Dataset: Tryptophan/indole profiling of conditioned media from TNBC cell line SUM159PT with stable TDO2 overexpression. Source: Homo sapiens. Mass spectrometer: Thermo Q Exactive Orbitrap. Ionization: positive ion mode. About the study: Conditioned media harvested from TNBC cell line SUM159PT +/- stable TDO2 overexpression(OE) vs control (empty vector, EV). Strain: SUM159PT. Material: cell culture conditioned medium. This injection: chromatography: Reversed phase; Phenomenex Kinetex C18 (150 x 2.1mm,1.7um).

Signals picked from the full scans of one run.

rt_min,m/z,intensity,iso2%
0.88,246.144,2.2e6,6
0.88,176.055,2.0e6,-
0.88,204.134,2.0e6,-
0.88,175.108,1.9e6,-
0.88,121.040,1.6e6,-
0.88,170.081,1.4e6,-
0.88,133.061,1.4e6,-
0.88,148.097,1.4e6,-
0.88,283.041,1.3e6,-
0.88,239.224,1.3e6,-
0.88,258.108,1.2e6,-
0.88,174.149,1.2e6,-
0.88,244.129,1.1e6,-
0.88,133.032,1.1e6,-
0.88,262.128,9.5e5,-
0.88,212.091,9.4e5,-
0.88,166.072,8.4e5,-
0.88,245.076,7.8e5,-
0.88,269.160,7.6e5,-
0.88,245.113,7.6e5,-
0.88,115.050,7.3e5,-
0.88,286.150,6.7e5,-
0.88,131.047,6.5e5,-
0.88,256.130,6.5e5,-
0.88,134.045,6.4e5,-
0.89,217.118,4.0e6,-
0.89,152.032,3.9e6,-
0.89,247.128,2.9e6,-
0.89,260.160,1.7e6,-
0.89,205.118,1.3e6,-
0.89,227.102,1.2e6,-
0.89,171.076,8.2e5,-
0.89,156.077,7.4e5,-
0.89,340.099,6.7e5,-
0.90,182.081,6.4e7,-
0.90,136.076,1.8e7,-
0.90,165.055,1.5e7,-
0.90,123.044,4.9e6,-
0.90,83.060,4.9e6,-
0.90,147.044,3.4e6,-
0.90,119.049,2.3e6,-
0.90,261.661,1.9e6,-
0.90,233.149,8.7e5,-
0.90,205.028,7.3e5,-
0.90,315.018,7.3e5,-
0.90,76.039,1.3e6,-
0.91,198.087,1.2e7,-
0.91,232.129,1.2e6,-
0.93,86.096,1.8e6,-
0.93,175.108,1.3e6,-
0.94,132.102,1.4e7,-
0.94,83.060,4.9e6,-
0.94,219.134,1.6e6,-
0.94,174.149,6.3e5,-
0.96,233.113,1.3e6,-
0.96,247.128,6.6e5,-
0.97,147.076,3.1e6,-
0.97,129.066,2.5e6,-
0.97,169.058,2.3e6,-
0.97,102.034,2.0e6,-
0.98,202.118,3.2e7,-
0.98,175.119,8.1e6,-
0.98,288.202,2.4e6,-
0.98,184.600,2.1e6,-
0.98,172.108,1.7e6,-
0.98,193.113,1.3e6,-
0.98,141.102,8.5e5,3
0.98,229.118,6.6e5,-
0.98,83.060,7.3e6,-
0.98,403.229,4.4e6,2
0.98,201.123,2.4e6,28
0.98,90.526,2.2e6,-
0.99,132.102,1.4e8,-
0.99,86.096,3.6e7,-
0.99,133.105,9.1e6,-
0.99,102.034,1.9e6,-
0.99,76.039,1.3e6,-
1.00,83.060,7.7e6,-
1.00,170.096,7.1e5,-
1.00,203.139,7.1e5,-
1.01,83.060,6.0e6,-
1.01,98.512,2.2e6,-
1.01,154.990,1.3e6,-
1.02,181.026,4.9e6,-
1.02,203.008,1.5e6,-
1.02,226.084,1.4e6,-
1.02,198.052,1.3e6,-
1.02,86.060,9.4e5,-
1.02,261.144,7.7e5,-
1.03,218.138,2.1e6,-
1.03,110.020,1.9e6,-
1.04,83.060,3.5e6,-
1.06,98.512,2.2e6,-
1.06,146.081,7.9e5,-
1.07,102.034,2.3e6,-
1.07,173.078,9.2e5,-
1.10,215.139,9.2e5,-
1.15,98.512,2.3e6,-
1.16,102.034,2.8e6,-
1.16,90.526,2.3e6,-
1.18,297.108,8.9e5,-
1.19,98.512,2.2e6,-
1.20,217.154,1.7e6,-
1.20,90.526,1.9e6,-
1.22,83.060,5.1e6,-
1.28,90.526,2.5e6,-
1.29,83.060,4.5e6,-
1.29,102.034,2.5e6,-
1.29,98.512,2.5e6,-
1.29,110.020,2.4e6,-
1.29,76.039,1.2e6,-
1.29,182.985,1.0e6,-
1.29,158.003,7.4e5,-
1.29,82.537,6.8e5,-
1.29,170.096,7.4e5,-
1.31,90.526,2.3e6,-
1.33,113.964,1.6e6,-
1.33,143.040,8.7e5,30
1.33,99.531,1.2e6,-
1.35,102.034,2.9e6,-
1.35,98.512,2.6e6,-
1.36,83.060,5.9e6,-
1.37,83.060,6.4e6,-
1.37,90.526,2.3e6,-
1.38,120.081,2.6e7,-
1.39,166.086,4.7e7,-
1.39,209.092,2.7e6,-
1.39,192.065,7.3e5,-
1.39,83.060,7.3e6,-
1.39,111.039,7.1e5,-
1.39,82.537,6.5e5,-
1.42,246.144,9.2e5,-
1.42,90.526,2.5e6,-
1.49,102.034,2.7e6,-
1.49,90.526,2.2e6,-
1.49,83.060,4.2e6,-
1.52,219.134,2.5e6,-
1.52,98.512,1.7e6,-
1.53,139.982,1.3e6,-
1.55,90.526,2.2e6,-
1.56,102.034,2.7e6,-
1.56,118.086,1.8e6,-
1.56,158.961,7.2e5,-
1.57,83.060,5.0e6,-
1.59,90.526,1.9e6,-
1.59,247.128,6.3e5,-
1.62,102.128,7.1e5,-
1.63,195.123,1.9e6,-
1.63,76.039,1.2e6,-
1.63,217.105,1.1e6,-
1.64,220.118,1.2e7,-
1.64,242.099,2.1e6,-
1.64,132.102,8.2e5,-
1.65,302.171,2.5e6,-
1.65,189.123,2.4e6,-
1.65,282.148,1.6e6,-
1.65,279.134,1.4e6,-
1.66,83.060,1.1e7,-
1.66,412.194,3.0e6,-
1.66,233.149,1.9e6,-
1.66,247.129,8.0e6,-
1.66,261.144,3.8e6,-
1.66,232.154,1.8e6,10
1.66,243.134,1.7e6,-
1.66,501.745,1.1e6,-
1.66,166.086,9.6e5,-
1.66,229.629,9.5e5,-
1.66,99.512,9.1e5,-
1.67,229.155,2.2e7,1
1.67,298.096,2.0e7,4
1.67,707.339,3.3e6,-
1.67,578.947,2.2e6,-
1.67,442.146,1.9e6,-
1.67,136.062,1.7e6,-
1.67,295.093,1.1e6,-
1.67,221.577,1.1e6,-
1.67,531.006,1.1e6,-
1.67,530.756,9.0e5,-
1.67,678.290,8.8e5,-
1.67,239.149,3.2e6,-
1.67,223.108,2.3e6,-
1.67,733.994,1.0e6,-
1.67,256.175,8.9e5,-
1.67,111.039,7.8e5,-
1.67,280.129,7.5e5,-
1.67,157.084,6.7e5,-
1.67,261.131,6.3e5,-
1.68,205.097,2.6e7,-
1.68,188.070,2.6e7,-
1.68,231.170,6.8e6,-
1.68,267.134,4.2e6,-
1.68,281.113,2.3e6,-
1.68,146.060,1.3e6,-
1.68,237.123,8.9e5,-
1.68,295.129,8.3e5,-
1.68,423.187,7.4e5,-
1.68,849.884,7.0e5,-
1.68,737.922,6.8e5,-
1.68,159.092,6.6e5,-
1.69,262.118,2.6e6,-
1.69,300.201,2.0e6,-
1.69,100.076,1.5e6,-
1.69,474.445,1.3e6,-
1.69,283.175,1.1e6,-
1.69,474.244,1.1e6,-
1.69,474.645,9.0e5,-
1.69,592.804,6.7e5,-
1.69,83.060,2.0e7,-
1.69,142.086,1.3e7,6
1.69,263.139,3.4e6,-
1.69,346.197,2.1e6,-
1.69,344.228,1.9e6,-
1.69,320.124,1.2e6,-
1.69,265.154,6.9e5,-
1.69,378.169,6.3e5,-
1.70,302.150,4.6e6,-
1.70,245.186,1.9e6,-
1.70,388.254,1.4e6,-
1.70,246.170,8.1e5,-
1.70,83.060,2.2e7,-
1.70,227.175,8.8e6,-
1.70,110.020,3.0e6,-
1.70,130.159,2.1e6,-
1.70,249.157,1.6e6,-
1.70,432.280,9.8e5,-
1.71,279.170,1.3e6,-
1.71,476.306,7.2e5,-
1.71,520.332,6.5e5,-
1.71,84.081,3.3e6,-
1.71,170.096,7.4e5,-
1.71,257.099,6.6e5,-
1.72,114.091,5.2e7,-
1.72,340.259,4.7e6,-
1.72,241.203,3.9e6,-
1.72,362.241,1.2e6,-
1.72,243.134,1.0e6,-
1.73,453.343,2.6e6,3
1.73,215.125,8.8e5,-
1.73,475.325,8.0e5,-
1.73,102.034,3.8e6,-
1.73,283.717,8.6e5,-
1.73,566.427,7.7e5,-
1.74,83.060,3.9e7,-
1.74,94.045,1.3e6,-
1.74,170.117,8.6e5,-
1.74,149.023,6.9e5,-
1.74,180.065,1.4e6,-
1.74,105.033,6.6e5,-
1.76,102.034,3.8e6,-
1.77,83.060,5.3e7,-
1.77,135.080,2.9e6,-
1.77,165.076,2.4e6,-
1.77,321.130,2.3e6,-
1.77,299.148,5.8e6,2
1.78,172.133,1.3e6,-
1.78,194.115,7.1e5,-
1.78,110.020,5.2e6,74
1.78,111.522,8.3e5,-
1.79,111.020,1.0e7,-
1.79,154.990,2.2e6,101
1.79,139.988,2.0e6,34
1.79,273.167,1.4e6,-
1.79,251.185,1.3e6,-
1.79,139.018,1.0e6,-
1.79,158.986,8.7e5,-
1.79,122.547,7.8e5,-
1.79,181.014,6.8e5,34
1.79,137.132,1.2e6,-
1.81,84.064,3.4e6,-
1.82,246.242,1.1e6,-
1.82,213.196,7.5e5,-
1.83,131.533,2.4e6,-
1.83,76.039,8.8e5,-
1.83,132.531,8.7e5,-
1.83,208.097,7.5e5,-
1.83,144.982,6.8e5,-
1.84,83.060,7.1e7,-
1.84,185.114,1.3e6,-
1.84,163.133,2.0e6,-
1.85,84.064,3.8e6,-
1.86,363.216,7.0e6,3
1.86,110.020,2.8e6,-
1.86,183.078,2.5e6,-
1.86,97.076,7.6e5,-
1.86,233.078,6.8e5,-
1.87,83.060,7.3e7,-
1.88,274.273,4.4e6,1
1.88,226.180,2.5e6,-
1.88,244.190,2.1e6,-
1.88,241.227,9.8e5,-
1.90,760.584,9.5e5,15
1.90,734.568,7.3e5,11
1.91,111.020,1.9e6,-
1.93,83.060,3.0e7,-
1.98,228.196,7.0e5,-
2.04,387.193,2.0e6,3
2.14,83.060,1.2e6,-
2.35,83.060,1.1e6,-
2.39,83.060,1.1e6,-
2.44,83.060,1.3e6,-
2.51,83.060,1.4e6,-
2.55,83.060,1.4e6,-
2.64,83.060,1.4e6,-
2.75,83.060,1.6e6,-
2.78,83.060,1.7e6,-
2.88,83.060,1.2e6,-
3.02,83.060,1.1e6,-
3.13,83.060,1.1e6,-
3.32,83.060,7.8e5,-
3.41,83.060,9.0e5,-
3.53,83.060,9.3e5,-
3.71,105.042,8.4e5,-
3.74,90.507,3.6e6,-
3.74,226.012,2.7e6,-
3.74,330.915,9.8e5,-
3.74,151.035,7.2e5,-
3.75,83.060,3.3e7,-
3.75,89.507,1.2e7,-
3.75,132.035,3.2e6,-
3.75,114.017,2.0e6,-
3.75,81.520,1.6e6,-
3.75,91.504,1.2e6,-
3.76,68.993,9.8e5,-
3.76,117.028,6.5e5,-
3.77,89.507,4.0e7,-
3.77,102.034,2.7e7,-
3.77,98.512,2.0e7,-
3.77,130.533,7.4e6,-
3.77,207.017,7.1e6,-
3.77,81.520,2.9e6,-
3.77,228.007,1.0e6,-
3.77,208.015,6.6e5,-
3.77,165.991,6.5e5,-
3.77,110.020,3.8e8,-
3.77,111.020,8.2e7,5
3.77,110.521,3.8e7,-
3.77,131.533,3.3e7,5
3.77,112.018,3.2e7,-
3.77,109.022,2.5e7,-
3.77,132.531,1.3e7,-
3.77,109.522,1.0e7,-
3.77,122.547,7.8e6,-
3.77,111.519,7.7e6,-
3.77,111.522,6.6e6,-
3.77,94.045,6.3e6,-
3.77,90.507,5.5e6,-
3.77,114.017,3.4e6,-
3.77,130.522,3.2e6,-
3.77,186.981,2.8e6,-
3.77,112.519,2.2e6,-
3.77,102.535,2.2e6,-
3.77,88.509,2.1e6,-
3.77,90.008,1.8e6,-
3.77,115.015,1.6e6,-
3.77,117.028,1.3e6,-
3.77,133.033,1.2e6,-
3.77,116.015,8.9e5,-
3.77,89.008,8.8e5,-
3.77,185.983,8.7e5,-
3.77,93.504,7.9e5,-
3.77,123.049,7.4e5,-
3.77,119.025,7.0e5,-
3.78,68.993,2.6e6,-
3.78,154.990,1.5e8,7
3.78,182.985,6.6e7,11
3.78,139.988,3.5e7,36
3.78,205.017,2.6e7,-
3.78,196.016,2.5e7,7
3.78,138.995,2.5e7,5
3.78,113.963,2.4e7,5
3.78,102.034,2.2e7,-
3.78,181.014,1.2e7,-
3.78,163.990,1.0e7,-
3.78,152.995,9.7e6,9
3.78,137.987,9.2e6,5
3.78,224.011,7.5e6,-
3.78,172.956,7.0e6,-
3.78,139.018,6.4e6,-
3.78,213.982,5.8e6,-
3.78,141.958,5.1e6,-
3.78,167.998,5.1e6,3
3.78,158.986,4.5e6,-
3.78,180.022,4.4e6,13
3.78,328.915,4.1e6,-
3.78,167.013,3.9e6,-
3.78,180.990,3.3e6,12
3.78,128.951,3.2e6,-
3.78,223.988,3.1e6,-
3.78,153.993,3.0e6,-
3.78,149.988,3.0e6,-
3.78,209.013,2.8e6,-
3.78,97.969,2.8e6,-
3.78,155.990,2.7e6,34
3.78,169.977,2.7e6,18
3.78,91.504,1.7e6,-
3.78,97.991,1.7e6,-
3.78,123.040,1.6e6,15
3.78,181.988,1.6e6,8
3.78,143.981,1.6e6,-
3.78,109.524,1.5e6,-
